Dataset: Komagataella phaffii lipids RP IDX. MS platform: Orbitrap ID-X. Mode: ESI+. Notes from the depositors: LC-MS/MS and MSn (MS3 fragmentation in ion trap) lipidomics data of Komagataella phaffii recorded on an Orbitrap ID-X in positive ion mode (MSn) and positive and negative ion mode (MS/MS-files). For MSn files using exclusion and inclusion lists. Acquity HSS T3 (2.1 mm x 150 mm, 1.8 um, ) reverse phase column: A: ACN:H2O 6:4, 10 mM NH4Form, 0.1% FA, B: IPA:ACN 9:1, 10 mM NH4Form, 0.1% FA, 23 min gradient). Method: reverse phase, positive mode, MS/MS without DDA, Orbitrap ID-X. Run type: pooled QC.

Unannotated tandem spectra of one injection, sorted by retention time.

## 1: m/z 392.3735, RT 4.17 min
# S (above 30% of base peak)
173.4445; 175.7316
# M (10-30%)
69.9790; 202.0777; 369.3660

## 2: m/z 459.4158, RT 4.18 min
# S (above 30% of base peak)
74.0960
# M (10-30%)
75.0993
# W (below 10%)
119.8813; 179.1241; 289.1840

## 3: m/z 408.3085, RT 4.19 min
# S (above 30% of base peak)
221.1751; 250.1779
# M (10-30%)
81.0184; 220.1675; 266.1729; 362.3032
# W (below 10%)
94.0264; 150.0886; 164.1050; 178.1204; 192.1356; 195.1225; 206.1518; 222.1831; 248.1621; 249.1707; 294.1680; 391.3430

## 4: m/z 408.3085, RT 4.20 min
# S (above 30% of base peak)
81.0182; 221.1745; 222.1782; 250.1778; 251.1811
# M (10-30%)
266.1728; 267.1758; 363.3065
# W (below 10%)
93.0667; 202.0777; 206.1519; 220.1676

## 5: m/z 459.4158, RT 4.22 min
# S (above 30% of base peak)
74.0961
# M (10-30%)
75.0994
# W (below 10%)
74.0321; 175.0333; 202.0777; 234.1857

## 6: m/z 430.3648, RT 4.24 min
# S (above 30% of base peak)
80.9482; 173.4439
# M (10-30%)
67.4753; 77.3446; 122.3741; 124.5544; 172.3594; 202.0777; 343.1723

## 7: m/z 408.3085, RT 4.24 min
# S (above 30% of base peak)
221.1750; 250.1779
# M (10-30%)
81.0181; 266.1729; 362.3033
# W (below 10%)
94.0262; 147.1038; 164.1038; 192.1356; 195.1228; 206.1517; 220.1669; 222.1826; 248.1626; 249.1675; 250.2077; 391.3428

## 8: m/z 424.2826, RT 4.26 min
# S (above 30% of base peak)
237.1494; 239.1493
# M (10-30%)
96.9921; 210.2138; 288.9230; 407.3332
# W (below 10%)
130.8444; 202.0777

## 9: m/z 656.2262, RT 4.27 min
# S (above 30% of base peak)
371.1016; 639.5067; 656.2250
# M (10-30%)
95.0349; 138.1358; 406.2003; 445.1163; 463.7990; 525.4998
# W (below 10%)
202.0777

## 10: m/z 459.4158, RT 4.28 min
# S (above 30% of base peak)
74.0961
# M (10-30%)
75.0996; 295.8150; 379.7887; 445.2227; 449.3454
# W (below 10%)
202.0777

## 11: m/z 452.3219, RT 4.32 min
# S (above 30% of base peak)
145.1220; 239.1479; 317.1965; 435.2967; 452.3239
# M (10-30%)
83.9913; 95.9380; 163.1332; 217.1077; 255.1596; 267.9759; 273.1699; 305.3523; 435.3607
# W (below 10%)
78.9504; 202.0777

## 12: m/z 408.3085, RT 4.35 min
# S (above 30% of base peak)
195.1226; 221.1750; 250.1780
# M (10-30%)
80.9477; 123.1110; 147.0977; 147.1100; 266.1719; 391.3433; 406.2842
# W (below 10%)
202.0777

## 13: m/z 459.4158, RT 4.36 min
# S (above 30% of base peak)
74.0961
# M (10-30%)
130.0777; 395.7369
# W (below 10%)
202.0777

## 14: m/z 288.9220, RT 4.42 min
# S (above 30% of base peak)
90.9763; 171.1377; 220.9343
# M (10-30%)
158.9637
# W (below 10%)
125.8960; 202.0777; 256.1204

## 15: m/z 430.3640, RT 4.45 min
# S (above 30% of base peak)
84.0580; 149.1731; 202.0777; 238.1043; 261.8665
# W (below 10%)
202.0576

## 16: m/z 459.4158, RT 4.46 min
# S (above 30% of base peak)
74.0961
# M (10-30%)
147.1128
# W (below 10%)
146.8632; 202.0777

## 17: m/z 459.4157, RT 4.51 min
# S (above 30% of base peak)
74.0961
# M (10-30%)
129.8402; 136.1544
# W (below 10%)
202.0777

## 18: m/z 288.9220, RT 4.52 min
# S (above 30% of base peak)
90.9763; 171.1378; 220.9345
# M (10-30%)
81.0296
# W (below 10%)
202.0777

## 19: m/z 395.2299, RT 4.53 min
# S (above 30% of base peak)
80.9477; 124.9374; 395.2314
# M (10-30%)
82.1179; 82.9444; 195.1800; 339.2000; 379.2642
# W (below 10%)
202.0777

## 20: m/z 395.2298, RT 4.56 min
# S (above 30% of base peak)
80.9476; 124.9374; 395.2302
# M (10-30%)
82.9447; 147.1086; 172.8783
# W (below 10%)
202.0777

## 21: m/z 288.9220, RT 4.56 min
# S (above 30% of base peak)
90.9762; 171.1378; 220.9345
# M (10-30%)
120.0588; 227.2356
# W (below 10%)
202.0777

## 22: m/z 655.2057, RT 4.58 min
# S (above 30% of base peak)
173.4400
# M (10-30%)
95.4569; 154.6979; 206.6946; 299.8364
# W (below 10%)
202.0777

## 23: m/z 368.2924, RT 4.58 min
# S (above 30% of base peak)
98.9838
# M (10-30%)
80.9476; 85.9240; 147.1029; 147.1160
# W (below 10%)
202.0777

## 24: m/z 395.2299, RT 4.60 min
# S (above 30% of base peak)
80.9476; 124.9373; 395.2307
# M (10-30%)
82.9448; 147.1009
# W (below 10%)
202.0777

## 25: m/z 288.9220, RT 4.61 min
# S (above 30% of base peak)
90.9765; 171.1380; 220.9346
# M (10-30%)
125.1310; 152.0151
# W (below 10%)
202.0777

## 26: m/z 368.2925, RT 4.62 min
# S (above 30% of base peak)
98.9838
# M (10-30%)
80.9479; 147.0987; 222.1188
# W (below 10%)
202.0777; 277.0463

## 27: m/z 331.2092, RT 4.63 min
# S (above 30% of base peak)
80.9473; 331.2089
# M (10-30%)
89.0377; 147.1066; 182.8788
# W (below 10%)
202.0777

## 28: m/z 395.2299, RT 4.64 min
# S (above 30% of base peak)
80.9476; 124.9372; 395.2299
# M (10-30%)
82.8688; 82.9445; 147.0959; 196.0935
# W (below 10%)
202.0777

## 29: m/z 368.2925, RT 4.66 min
# S (above 30% of base peak)
98.9838
# M (10-30%)
241.9849
# W (below 10%)
62.8900; 202.0777

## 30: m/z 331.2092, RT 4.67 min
# S (above 30% of base peak)
80.9475; 331.2098
# M (10-30%)
99.0163; 100.9845; 214.7491; 271.2287; 322.3775
# W (below 10%)
202.0777

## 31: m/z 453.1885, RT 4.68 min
# S (above 30% of base peak)
255.1593; 317.1962; 417.2126; 436.2979
# M (10-30%)
84.0030; 145.1226; 163.1334; 206.9180; 239.1485; 288.9373; 301.1620; 318.1996; 369.8692
# W (below 10%)
202.0777

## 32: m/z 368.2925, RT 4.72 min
# S (above 30% of base peak)
98.9838
# M (10-30%)
80.9476; 147.0961; 147.1087; 186.9207
# W (below 10%)
202.0777

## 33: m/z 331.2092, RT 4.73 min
# S (above 30% of base peak)
80.9474; 331.2093
# M (10-30%)
263.0908; 271.8418
# W (below 10%)
202.0777

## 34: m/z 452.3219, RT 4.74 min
# S (above 30% of base peak)
145.1217; 163.1336; 317.1960; 435.2966; 452.3248
# M (10-30%)
111.0041; 169.9500; 187.8808; 188.1107; 217.1066; 239.1491; 417.2164; 435.3603
# W (below 10%)
202.0777

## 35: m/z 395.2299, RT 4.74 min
# S (above 30% of base peak)
80.9475; 124.9372; 395.2300
# M (10-30%)
82.9444; 147.1110; 282.7683; 292.1023
# W (below 10%)
202.0777

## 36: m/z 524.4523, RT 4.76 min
# S (above 30% of base peak)
507.4267; 524.4527
# M (10-30%)
131.1358
# W (below 10%)
202.0777

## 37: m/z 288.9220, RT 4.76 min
# S (above 30% of base peak)
90.9763; 171.1379; 220.9346
# M (10-30%)
127.0131; 147.0933; 147.1051
# W (below 10%)
202.0777

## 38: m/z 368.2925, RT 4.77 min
# S (above 30% of base peak)
98.9838
# M (10-30%)
80.9474; 174.9933; 304.0095
# W (below 10%)
202.0777

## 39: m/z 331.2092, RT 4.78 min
# S (above 30% of base peak)
80.9475; 331.2096
# M (10-30%)
163.1393; 168.9153; 195.9047
# W (below 10%)
202.0777

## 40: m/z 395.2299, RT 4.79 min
# S (above 30% of base peak)
80.9476; 124.9373; 395.2307
# M (10-30%)
194.0201
# W (below 10%)
202.0777
